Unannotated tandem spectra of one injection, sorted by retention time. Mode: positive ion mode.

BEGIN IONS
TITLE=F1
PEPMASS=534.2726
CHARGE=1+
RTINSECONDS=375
186.044 5
191.113 5
253.096 18
255.199 4
256.259 4
303.218 4
309.206 4
337.245 4
369.209 4
433.288 6
447.183 11
449.255 4
474.245 5
475.153 15
476.254 11
488.247 4
489.317 9
498.406 7
515.328 23
516.267 47
517.119 100
525.426 9
END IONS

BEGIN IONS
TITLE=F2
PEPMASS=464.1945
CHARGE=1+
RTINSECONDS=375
130.169 64
184.100 100
233.181 70
337.925 77
360.401 70
END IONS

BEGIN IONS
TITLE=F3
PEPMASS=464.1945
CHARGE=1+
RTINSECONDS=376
239.181 3
408.140 5
419.329 3
445.400 7
446.434 20
447.147 100
END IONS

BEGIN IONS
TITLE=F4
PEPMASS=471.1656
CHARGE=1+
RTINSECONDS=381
104.071 8
183.967 16
184.994 5
186.044 7
191.047 7
207.143 7
208.013 12
353.189 8
359.192 5
411.076 6
424.286 15
425.312 22
427.370 14
434.260 25
435.285 17
441.002 6
443.385 11
451.282 6
452.232 100
453.242 66
454.262 12
461.984 30
END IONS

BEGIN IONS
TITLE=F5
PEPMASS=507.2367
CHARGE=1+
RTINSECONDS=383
183.996 5
263.896 5
343.204 6
349.257 4
365.152 11
371.204 16
375.359 4
394.980 4
400.288 7
419.240 4
431.332 8
444.004 5
446.535 4
447.174 19
449.249 6
461.221 7
470.436 9
471.467 10
488.459 43
489.286 100
490.320 44
498.706 11
END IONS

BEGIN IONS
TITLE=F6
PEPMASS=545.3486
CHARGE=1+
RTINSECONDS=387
184.024 82
185.030 16
526.305 14
527.298 100
536.171 2
END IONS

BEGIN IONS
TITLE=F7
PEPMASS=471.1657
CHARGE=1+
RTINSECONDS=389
206.969 6
341.200 6
345.402 6
353.199 55
368.393 15
369.418 12
386.290 6
410.276 13
411.110 7
416.385 6
417.330 14
425.215 9
426.305 7
427.361 11
434.345 68
435.307 100
439.212 6
452.271 62
453.263 86
454.301 32
462.084 55
463.030 5
END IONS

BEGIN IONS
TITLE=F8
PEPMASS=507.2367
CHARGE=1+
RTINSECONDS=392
133.086 5
146.982 100
147.821 5
181.833 4
184.072 6
343.099 5
345.658 5
361.273 20
365.200 8
383.256 20
404.300 4
507.244 48
END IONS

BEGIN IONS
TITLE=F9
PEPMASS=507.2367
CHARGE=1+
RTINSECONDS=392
146.966 14
282.957 6
343.152 11
361.271 8
365.241 11
371.204 8
377.219 6
383.203 100
384.260 5
419.310 9
425.522 8
445.447 10
447.283 12
449.294 11
463.305 5
470.424 13
471.386 16
488.387 39
489.358 75
490.361 15
498.730 85
499.410 18
END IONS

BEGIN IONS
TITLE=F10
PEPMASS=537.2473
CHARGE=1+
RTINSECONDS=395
239.229 9
255.153 6
257.286 6
282.026 7
339.249 13
379.295 8
403.274 6
405.407 6
409.408 6
421.272 7
437.324 7
466.301 6
477.301 8
479.046 100
481.110 6
491.301 8
501.464 17
518.420 12
519.314 96
520.088 28
528.223 59
528.914 10
END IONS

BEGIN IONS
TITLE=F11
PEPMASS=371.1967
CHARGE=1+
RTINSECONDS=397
100.973 6
158.918 51
165.019 7
211.016 6
215.012 100
215.764 2
315.170 7
END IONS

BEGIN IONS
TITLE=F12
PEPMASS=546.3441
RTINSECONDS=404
184.040 32
185.032 10
186.022 5
526.446 4
527.326 73
528.316 100
529.329 35
END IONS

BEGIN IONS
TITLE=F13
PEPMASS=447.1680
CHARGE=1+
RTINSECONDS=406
176.954 7
192.140 7
209.116 17
210.078 18
215.133 7
216.168 14
223.022 13
224.022 11
241.055 6
259.016 27
272.158 15
279.114 17
280.066 22
334.930 33
336.080 89
391.035 66
392.022 100
402.254 9
411.294 9
412.354 11
429.321 25
430.292 31
END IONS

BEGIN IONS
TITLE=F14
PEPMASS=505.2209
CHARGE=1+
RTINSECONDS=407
90.875 9
104.107 26
123.992 8
125.000 17
133.909 9
163.015 17
165.020 12
170.093 9
251.897 8
303.205 9
327.380 9
376.178 11
410.940 9
444.257 16
445.264 100
446.233 38
448.658 11
468.387 13
469.401 22
486.403 24
487.414 26
505.227 29
END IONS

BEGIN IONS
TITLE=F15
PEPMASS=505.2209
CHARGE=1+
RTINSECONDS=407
361.295 4
362.336 5
363.383 7
375.237 3
389.349 4
391.328 4
393.375 5
402.487 4
403.381 3
407.334 7
444.198 9
445.241 76
446.230 18
450.436 3
451.396 3
459.488 6
468.370 34
469.415 41
486.342 31
487.371 100
488.298 50
489.198 3
END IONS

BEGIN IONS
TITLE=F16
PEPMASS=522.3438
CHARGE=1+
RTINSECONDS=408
184.028 21
185.028 11
186.066 6
502.356 4
503.404 29
504.340 100
END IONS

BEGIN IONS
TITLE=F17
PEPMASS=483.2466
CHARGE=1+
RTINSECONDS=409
104.107 21
105.110 1
146.982 23
184.073 56
185.077 3
258.109 1
299.258 2
337.273 11
359.256 1
439.221 3
464.313 6
465.316 1
483.247 100
END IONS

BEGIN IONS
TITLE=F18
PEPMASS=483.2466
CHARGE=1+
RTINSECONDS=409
104.013 13
146.875 9
183.958 35
184.946 3
337.190 6
359.168 8
439.178 3
464.241 100
465.225 40
END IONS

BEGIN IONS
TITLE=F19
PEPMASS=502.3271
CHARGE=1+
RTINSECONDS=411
361.290 4
443.272 41
484.285 11
485.334 2
502.334 100
END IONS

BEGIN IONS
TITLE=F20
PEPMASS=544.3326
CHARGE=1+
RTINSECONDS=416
104.107 58
105.110 13
146.982 8
148.986 2
184.073 63
339.279 2
484.251 22
485.253 100
526.328 4
END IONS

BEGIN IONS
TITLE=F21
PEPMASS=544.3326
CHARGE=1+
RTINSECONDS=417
184.043 28
483.253 12
484.253 93
485.230 98
525.480 2
526.306 100
END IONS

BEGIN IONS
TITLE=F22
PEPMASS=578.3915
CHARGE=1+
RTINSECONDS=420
146.985 18
164.998 25
182.973 5
193.013 7
211.056 11
245.180 4
263.100 6
279.113 20
280.135 7
349.324 10
403.358 5
421.296 8
433.359 4
520.255 11
523.336 8
524.407 4
541.423 21
542.353 13
559.388 100
560.350 72
561.364 4
578.386 11
END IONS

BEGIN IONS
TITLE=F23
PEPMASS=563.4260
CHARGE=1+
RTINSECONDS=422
247.167 12
283.188 5
339.250 100
563.428 37
END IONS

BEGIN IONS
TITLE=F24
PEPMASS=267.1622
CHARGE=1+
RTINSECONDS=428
109.051 6
123.036 18
129.042 6
137.085 5
151.080 8
154.831 4
165.063 5
169.055 25
176.086 7
177.127 6
179.074 12
189.194 7
193.208 6
203.103 15
207.061 13
208.101 8
209.163 18
211.103 9
221.117 11
225.165 8
231.218 17
249.254 100
END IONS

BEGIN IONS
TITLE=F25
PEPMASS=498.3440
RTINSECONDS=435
184.041 84
185.034 37
186.035 26
478.352 4
479.333 26
480.325 100
END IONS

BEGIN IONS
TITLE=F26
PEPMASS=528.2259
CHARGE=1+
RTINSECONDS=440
96.080 100
528.227 15
END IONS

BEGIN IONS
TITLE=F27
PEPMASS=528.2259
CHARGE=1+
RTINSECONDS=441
215.102 3
241.119 33
258.096 3
271.178 10
322.105 25
335.132 3
377.059 29
378.152 90
387.311 12
416.076 3
430.368 4
433.078 30
448.238 39
464.265 4
469.184 16
472.072 100
510.329 7
END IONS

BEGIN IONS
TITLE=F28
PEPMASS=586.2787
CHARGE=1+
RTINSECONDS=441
96.080 100
103.852 2
146.125 2
259.726 2
271.162 2
361.233 12
362.239 2
403.407 2
407.134 2
426.132 2
508.308 2
528.227 34
530.194 2
END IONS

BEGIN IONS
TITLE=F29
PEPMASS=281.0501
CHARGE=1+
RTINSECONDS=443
95.124 3
97.045 6
109.129 3
121.110 3
123.053 10
125.081 8
139.075 4
155.195 6
169.051 6
179.105 5
197.154 9
203.153 3
205.188 10
206.044 6
207.143 12
211.264 5
221.099 6
225.257 5
234.824 7
245.206 21
263.181 100
263.923 4
END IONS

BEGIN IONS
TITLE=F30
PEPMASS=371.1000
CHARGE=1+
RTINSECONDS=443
132.077 5
132.102 2
149.045 5
159.021 4
215.083 5
266.999 62
268.978 4
281.051 13
285.009 100
299.061 6
339.038 4
355.070 97
END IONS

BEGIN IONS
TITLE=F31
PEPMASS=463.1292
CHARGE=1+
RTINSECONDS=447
108.028 28
123.113 26
183.148 33
257.032 71
308.298 33
329.274 29
333.216 29
427.356 46
445.366 100
459.092 30
END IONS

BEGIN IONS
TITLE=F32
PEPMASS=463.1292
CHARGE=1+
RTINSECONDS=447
239.143 5
247.203 4
257.002 10
321.318 3
333.288 7
363.346 4
375.253 4
381.137 4
385.061 4
395.142 4
403.296 9
405.279 7
417.421 4
419.471 4
426.487 4
427.474 20
428.299 3
431.264 6
444.362 18
445.360 100
446.193 11
454.962 7
END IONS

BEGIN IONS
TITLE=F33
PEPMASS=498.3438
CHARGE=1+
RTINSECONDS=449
104.107 41
105.110 13
184.073 100
185.077 36
186.077 25
479.332 3
480.335 9
498.345 27
END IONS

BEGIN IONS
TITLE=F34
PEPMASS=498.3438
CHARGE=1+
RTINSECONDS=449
104.059 9
105.084 3
184.051 31
185.040 10
186.033 3
478.559 4
479.332 100
480.296 58
END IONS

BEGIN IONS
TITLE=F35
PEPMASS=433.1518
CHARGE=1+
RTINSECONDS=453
158.990 2
215.061 15
222.954 10
244.929 13
271.110 8
279.014 34
320.960 31
335.070 60
376.205 2
377.005 100
415.318 2
END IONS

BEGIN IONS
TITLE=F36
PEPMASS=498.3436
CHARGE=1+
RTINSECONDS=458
104.069 7
105.052 3
184.043 22
185.052 10
186.047 7
478.381 4
479.355 34
480.313 100
END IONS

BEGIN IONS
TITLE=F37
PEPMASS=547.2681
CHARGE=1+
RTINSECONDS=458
104.107 44
105.110 7
184.073 100
185.076 12
201.000 2
433.333 3
498.555 2
528.342 5
529.349 7
END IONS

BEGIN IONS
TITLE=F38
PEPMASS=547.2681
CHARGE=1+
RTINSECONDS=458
184.049 30
185.027 2
399.384 3
403.328 3
433.470 9
487.400 6
491.160 16
511.497 4
528.318 49
529.363 100
530.405 8
END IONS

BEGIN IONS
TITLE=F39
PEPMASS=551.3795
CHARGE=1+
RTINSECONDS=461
104.107 39
146.982 6
346.333 4
492.307 100
551.381 10
END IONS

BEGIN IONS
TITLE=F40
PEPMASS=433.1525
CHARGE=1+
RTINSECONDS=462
158.960 2
187.039 3
193.058 2
215.031 12
222.991 9
226.979 2
244.977 9
271.132 7
279.051 33
313.103 3
320.948 28
335.115 56
376.997 100
377.996 5
414.365 5
415.237 12
END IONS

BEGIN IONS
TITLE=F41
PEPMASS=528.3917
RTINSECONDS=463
184.109 21
510.406 11
511.394 100
END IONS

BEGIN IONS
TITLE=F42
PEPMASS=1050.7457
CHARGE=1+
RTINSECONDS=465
104.107 57
125.000 3
184.073 100
185.077 2
258.110 3
504.345 9
511.389 9
522.356 52
523.358 7
529.399 51
530.402 6
END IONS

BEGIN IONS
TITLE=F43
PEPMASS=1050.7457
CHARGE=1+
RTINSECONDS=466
504.235 16
511.292 17
522.268 100
523.204 3
528.563 6
529.278 95
536.232 6
543.316 6
625.351 25
632.380 26
991.519 2
END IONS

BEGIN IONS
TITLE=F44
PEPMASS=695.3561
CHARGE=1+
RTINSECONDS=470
184.054 42
201.183 12
291.139 11
321.042 12
361.263 18
369.350 11
480.689 10
481.294 11
510.472 9
522.364 12
577.584 14
585.768 20
631.242 11
635.466 33
639.117 11
649.353 12
656.347 29
659.010 100
661.302 15
677.441 55
678.359 14
686.157 35
END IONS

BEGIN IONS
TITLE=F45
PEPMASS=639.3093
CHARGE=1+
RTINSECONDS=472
337.023 3
338.027 3
393.086 5
394.089 8
395.091 7
471.122 3
525.176 2
526.182 13
527.185 29
582.245 23
583.248 100
639.311 18
END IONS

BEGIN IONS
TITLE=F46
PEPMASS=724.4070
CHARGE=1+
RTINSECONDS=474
183.834 5
300.722 6
311.173 6
421.971 5
425.347 8
457.334 6
517.623 4
548.560 7
621.152 12
623.536 6
637.179 51
638.393 100
650.376 6
659.377 71
663.356 8
665.498 19
668.348 6
678.692 13
688.754 14
690.788 16
706.736 12
707.531 7
END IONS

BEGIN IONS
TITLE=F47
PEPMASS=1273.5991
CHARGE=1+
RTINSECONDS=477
178.978 2
207.105 2
239.978 3
265.297 2
293.743 2
337.026 3
363.403 2
393.086 11
412.230 2
525.177 31
581.242 100
637.304 26
759.675 2
787.549 2
1150.114 2
END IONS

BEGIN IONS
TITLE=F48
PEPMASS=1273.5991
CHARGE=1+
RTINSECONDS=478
469.077 3
525.096 17
581.158 43
637.216 100
END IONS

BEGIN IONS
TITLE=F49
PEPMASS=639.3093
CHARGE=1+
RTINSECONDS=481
337.024 5
338.027 5
339.028 3
393.086 6
394.090 12
395.091 11
470.121 3
471.123 4
526.184 16
527.186 35
582.246 21
583.248 100
639.312 11
END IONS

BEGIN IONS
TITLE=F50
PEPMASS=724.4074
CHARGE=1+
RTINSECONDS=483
203.185 25
253.115 35
328.307 20
410.222 32
447.702 25
574.295 48
584.861 54
585.821 21
634.563 21
637.160 62
638.395 80
639.611 27
650.348 44
659.337 68
666.520 25
689.536 19
694.461 22
695.382 25
702.136 20
703.369 20
705.453 39
706.651 100
END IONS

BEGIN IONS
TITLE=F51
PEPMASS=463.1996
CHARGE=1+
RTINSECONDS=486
161.036 7
163.052 16
165.067 3
177.067 9
179.047 8
193.062 43
197.057 4
211.073 6
243.018 4
257.033 100
431.174 2
463.200 74
END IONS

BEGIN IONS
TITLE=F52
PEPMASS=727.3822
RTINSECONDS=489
168.063 2
369.182 10
557.199 3
613.267 37
669.330 100
727.385 21
END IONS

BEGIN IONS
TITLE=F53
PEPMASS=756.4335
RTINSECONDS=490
92.129 3
114.082 3
147.912 3
184.073 4
292.077 3
310.060 3
333.122 3
366.444 3
369.186 8
375.719 3
410.663 4
523.268 3
557.197 5
613.270 32
669.331 100
705.629 3
756.440 22
END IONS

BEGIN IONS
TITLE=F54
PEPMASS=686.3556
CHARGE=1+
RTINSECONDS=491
166.949 25
181.047 25
184.074 47
214.177 28
245.094 34
249.975 37
325.899 30
355.661 26
386.207 77
401.209 70
468.143 100
531.781 25
595.260 24
END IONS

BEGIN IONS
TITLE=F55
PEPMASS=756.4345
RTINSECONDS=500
251.982 4
407.824 2
538.197 6
635.281 11
636.176 2
637.555 2
658.538 6
669.282 100
671.389 8
672.414 3
680.860 3
696.283 4
698.226 5
703.528 3
725.145 4
737.759 4
738.752 11
739.377 14
747.277 23
748.141 3
END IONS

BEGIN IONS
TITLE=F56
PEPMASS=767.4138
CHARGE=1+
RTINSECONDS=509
351.296 7
408.364 9
495.655 11
530.443 9
537.467 8
577.403 8
631.328 15
637.235 54
647.465 10
653.618 8
682.248 43
683.230 12
692.741 7
707.289 12
708.236 8
709.521 27
713.708 8
723.419 18
729.678 9
732.321 18
749.329 55
750.314 100
END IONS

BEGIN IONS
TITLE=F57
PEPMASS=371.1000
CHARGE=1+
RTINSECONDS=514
149.045 6
266.999 61
268.977 3
281.051 10
285.009 100
299.061 7
339.038 4
355.069 89
END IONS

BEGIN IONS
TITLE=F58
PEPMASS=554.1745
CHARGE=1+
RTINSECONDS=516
295.219 9
296.165 4
297.228 7
313.122 9
314.164 4
328.202 5
355.084 6
370.997 100
382.437 4
397.668 5
453.940 5
468.953 4
493.402 5
494.209 6
495.035 3
496.127 18
508.301 4
519.145 26
524.241 3
535.370 11
536.431 45
537.384 23
END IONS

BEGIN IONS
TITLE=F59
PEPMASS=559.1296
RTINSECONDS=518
291.246 5
307.267 5
371.291 8
391.341 5
397.338 5
403.347 8
411.373 8
417.417 9
429.302 6
431.396 9
433.252 6
443.404 6
447.325 10
461.321 11
463.371 5
499.297 7
505.401 8
522.406 13
523.349 38
540.413 28
541.396 100
549.996 16
END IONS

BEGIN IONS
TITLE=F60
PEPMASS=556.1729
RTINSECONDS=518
93.057 79
158.019 97
174.986 77
207.969 100
328.240 81
347.887 100
386.125 85
409.933 86
444.495 97
493.553 75
END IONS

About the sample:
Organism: Homo sapiens
Instrument: LTQ Velos ETD
Study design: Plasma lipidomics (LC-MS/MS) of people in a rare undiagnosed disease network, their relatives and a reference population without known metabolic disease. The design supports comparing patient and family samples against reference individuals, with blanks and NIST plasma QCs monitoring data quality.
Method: LC-MS/MS lipidomics positive mode
Clinical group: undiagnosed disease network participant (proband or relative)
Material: blood plasma
Project: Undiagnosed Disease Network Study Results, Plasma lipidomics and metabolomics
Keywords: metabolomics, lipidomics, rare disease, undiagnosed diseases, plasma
